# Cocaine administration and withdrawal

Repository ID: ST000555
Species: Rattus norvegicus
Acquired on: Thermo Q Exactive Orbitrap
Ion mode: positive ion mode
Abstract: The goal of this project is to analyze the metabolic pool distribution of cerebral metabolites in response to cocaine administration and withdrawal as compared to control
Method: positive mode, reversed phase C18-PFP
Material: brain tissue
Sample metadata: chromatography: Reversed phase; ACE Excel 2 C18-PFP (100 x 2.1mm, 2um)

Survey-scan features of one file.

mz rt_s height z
212.0 76 2.7e4 -
304.3 76 2.6e4 -
478.2 77 7.0e4 1
977.5 77 5.8e4 -
999.0 77 5.4e4 -
391.0 77 1.2e5 1
205.2 77 5.5e4 -
258.4 77 5.4e4 -
282.1 77 2.5e4 -
221.1 78 1.1e5 -
442.2 78 6.4e4 1
177.1 78 4.7e4 -
376.2 78 8.8e4 1
368.9 78 4.5e4 -
255.0 78 3.8e4 -
200.2 78 3.7e4 -
208.2 78 3.6e4 -
83.0 78 3.1e4 -
290.0 78 2.9e4 -
346.7 78 2.7e4 -
253.2 78 2.7e4 -
387.2 78 1.2e5 1
240.4 78 8.8e4 -
369.7 78 4.1e4 -
161.3 78 4.0e4 -
352.3 78 3.4e4 -
148.1 79 8.9e4 -
146.2 79 4.7e4 -
213.0 79 3.3e4 -
157.2 80 5.8e4 -
193.2 80 4.6e4 -
189.2 80 3.3e4 -
385.1 80 3.0e4 -
276.1 80 2.6e4 -
261.7 80 1.0e5 1
749.1 80 4.3e4 1
113.2 80 3.9e4 -
366.1 80 3.7e4 -
674.6 80 7.7e4 -
918.5 80 5.8e4 -
